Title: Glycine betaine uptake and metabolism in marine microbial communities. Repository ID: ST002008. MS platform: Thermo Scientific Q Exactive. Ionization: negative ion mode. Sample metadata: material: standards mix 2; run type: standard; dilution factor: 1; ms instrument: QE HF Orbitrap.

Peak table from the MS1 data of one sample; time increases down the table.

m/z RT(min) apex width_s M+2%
139.937 3.37 1.7e5 69 -
438.058 3.37 1.5e5 9 -
286.970 3.40 2.4e5 14 -
111.936 3.40 9.0e4 9 -
141.000 3.40 7.4e4 6 -
141.971 3.42 3.0e5 13 -
143.071 3.42 1.2e5 24 -
240.894 3.43 2.1e5 14 -
336.328 3.43 1.8e5 6 -
210.059 3.43 1.8e5 23 -
281.249 3.43 8.9e4 12 -
216.853 3.45 1.3e5 5 -
304.927 3.46 2.7e5 13 -
202.051 3.46 1.8e5 32 -
202.943 3.46 1.6e5 24 -
146.024 3.48 1.6e5 7 -
91.029 3.49 5.2e5 11 -
65.013 3.49 4.3e5 5 -
136.051 3.49 3.0e5 8 -
68.013 3.49 2.8e5 18 -
138.066 3.49 2.3e5 7 -
124.051 3.49 1.9e5 9 -
126.038 3.49 1.6e5 19 -
114.019 3.49 1.5e5 20 -
72.008 3.49 1.3e5 16 -
95.024 3.49 1.2e5 8 -
189.077 3.49 1.1e5 7 -
138.019 3.49 9.6e4 12 -
82.029 3.51 3.5e5 14 -
81.045 3.51 3.0e5 16 -
150.066 3.51 2.0e5 9 -
82.040 3.52 6.6e5 6 -
145.051 3.52 5.8e5 7 -
92.024 3.52 4.3e5 7 -
111.055 3.52 3.3e5 12 -
148.051 3.52 3.1e5 14 -
121.051 3.52 2.6e5 13 -
163.062 3.52 2.5e5 11 -
159.067 3.52 2.4e5 7 -
133.051 3.52 2.4e5 11 -
141.967 3.52 2.1e5 21 -
186.078 3.52 2.1e5 11 -
65.997 3.52 2.0e5 4 -
173.083 3.52 1.7e5 8 -
96.056 3.52 1.3e5 11 -
162.066 3.52 1.1e5 8 -
256.237 3.54 3.4e5 83 -
60.974 3.54 2.0e5 8 -
129.091 3.54 1.7e5 27 -
171.066 3.55 3.2e5 10 -
130.040 3.55 2.7e5 9 -
239.140 3.55 1.0e5 7 -
88.003 3.57 1.7e5 40 -
107.024 3.57 1.5e5 11 -
61.027 3.59 3.4e5 5 -
105.935 3.59 9.6e4 8 -
61.003 3.60 6.3e5 11 -
228.063 3.60 1.9e5 11 -
100.039 3.60 1.0e5 11 -
117.055 3.62 3.2e5 12 -
102.027 3.62 1.2e5 7 -
162.950 3.65 4.2e5 22 -
103.998 3.65 1.2e5 19 -
136.991 3.66 1.1e5 9 -
123.901 3.69 2.5e5 32 -
87.008 3.69 1.6e5 35 -
61.027 3.71 3.0e5 9 -
157.086 3.71 1.1e5 13 -
141.001 3.71 9.2e4 8 -
228.057 3.72 2.1e5 45 -
239.140 3.72 1.1e5 9 -
111.055 3.74 2.0e5 10 -
68.013 3.74 1.9e5 13 -
204.124 3.74 1.3e5 6 -
145.051 3.75 5.7e5 4 -
105.045 3.75 3.4e5 9 -
157.050 3.75 3.1e5 14 -
134.035 3.75 3.0e5 4 -
133.051 3.75 2.7e5 11 -
143.915 3.75 1.4e5 14 -
137.035 3.75 8.1e4 6 -
60.870 3.78 6.6e5 20 -
166.957 3.80 1.0e5 10 -
143.070 3.81 1.1e5 4 -
61.027 3.83 3.0e5 11 -
92.024 3.83 1.9e5 15 -
214.079 3.83 1.4e5 6 -
61.998 3.84 2.0e5 8 -
124.051 3.84 1.0e5 9 -
60.869 3.86 6.5e5 4 -
120.056 3.86 3.4e5 8 -
171.067 3.86 3.3e5 13 -
134.035 3.86 2.8e5 4 -
107.043 3.86 2.6e5 6 -
107.024 3.86 1.3e5 13 -
171.102 3.86 1.2e5 28 -
228.070 3.86 1.1e5 13 -
228.932 3.89 2.7e5 42 -
89.023 3.89 9.7e4 9 -
110.975 3.90 1.7e5 13 -
102.027 3.90 1.0e5 14 -
336.328 3.90 9.3e4 23 -
294.904 3.92 1.4e5 12 -
60.870 3.93 6.0e5 4 -
188.939 3.93 2.3e5 47 -
228.054 3.95 2.0e5 6 -
100.039 3.95 1.1e5 5 -
132.031 3.95 7.6e4 6 -
60.967 3.96 5.4e5 7 -
133.038 3.96 3.6e5 18 -
211.058 3.96 3.1e5 15 -
180.957 3.99 1.6e5 26 -
265.999 4.02 1.5e5 8 -
138.019 4.02 1.4e5 13 -
247.988 4.04 3.8e5 20 -
60.957 4.04 3.6e5 49 -
92.049 4.04 1.2e5 5 -
143.915 4.04 1.1e5 16 -
61.006 4.05 1.8e5 15 -
96.008 4.05 1.5e5 26 -
95.024 4.05 1.3e5 7 -
61.027 4.07 3.3e5 16 -
122.967 4.07 2.2e5 34 -
149.059 4.08 2.8e5 27 -
111.055 4.08 2.3e5 22 -
134.894 4.08 2.0e5 34 -
139.937 4.08 1.8e5 26 -
61.010 4.08 1.6e5 32 -
173.083 4.08 1.3e5 6 -
214.080 4.10 1.8e5 25 -
129.091 4.10 1.8e5 12 -
249.977 4.13 6.5e5 400 -
162.959 4.13 2.7e5 47 -
228.051 4.13 2.0e5 5 -
109.941 4.13 1.5e5 42 -
61.003 4.15 3.6e5 15 -
141.055 4.15 1.3e5 14 -
143.070 4.15 1.3e5 12 -
151.012 4.15 1.1e5 12 -
105.045 4.16 2.3e5 14 -
227.201 4.16 1.8e5 43 -
61.005 4.16 1.6e5 11 -
312.070 4.16 1.6e5 16 -
91.029 4.18 4.9e5 19 -
68.013 4.18 3.2e5 19 -
123.055 4.18 2.9e5 5 -
134.035 4.18 2.7e5 16 -
65.997 4.18 2.3e5 11 -
114.019 4.18 1.8e5 11 -
124.051 4.18 1.4e5 7 -
152.011 4.19 5.7e5 14 -
61.027 4.19 3.1e5 23 -
185.045 4.19 2.6e5 26 -
113.060 4.19 2.1e5 15 -
100.039 4.19 8.1e4 7 -
251.098 4.19 8.1e4 7 -
82.040 4.21 5.0e5 12 -
65.013 4.21 3.7e5 7 -
163.062 4.21 3.6e5 8 -
95.024 4.21 2.2e5 5 -
136.051 4.21 2.0e5 16 -
186.078 4.21 1.6e5 10 -
159.067 4.21 1.6e5 15 -
110.035 4.21 1.4e5 7 -
97.040 4.21 1.2e5 12 -
117.928 4.24 5.7e5 68 -
61.036 4.24 2.9e5 17 -
121.051 4.24 2.5e5 8 -
99.019 4.24 2.2e5 19 -
133.051 4.24 2.0e5 11 -
150.066 4.24 2.0e5 24 -
130.040 4.24 2.0e5 29 -
172.994 4.24 1.3e5 9 -
177.077 4.24 9.9e4 7 -
103.998 4.24 9.3e4 20 -
228.049 4.25 2.1e5 6 -
109.024 4.25 1.3e5 17 -
100.003 4.25 9.6e4 17 -
281.249 4.25 9.6e4 5 -
294.904 4.27 1.5e5 14 -
189.077 4.27 1.1e5 7 -
61.017 4.28 6.9e5 6 -
135.043 4.28 1.5e5 25 -
105.935 4.28 1.3e5 19 -
60.980 4.30 5.2e5 6 -
60.980 4.30 4.5e5 5 -
334.078 4.30 1.1e5 9 -
95.013 4.30 7.0e4 8 -
80.916 4.31 5.4e5 28 -
60.967 4.31 4.1e5 15 -
88.003 4.31 1.5e5 10 -
239.140 4.34 1.4e5 15 -
132.056 4.36 6.0e5 5 -
272.077 4.37 2.1e5 19 -
171.067 4.37 1.7e5 8 -
76.969 4.39 1.6e5 23 -
60.957 4.40 3.1e5 19 -
254.953 4.42 1.7e5 10 -
281.249 4.42 9.1e4 11 -
78.918 4.44 5.2e5 25 -
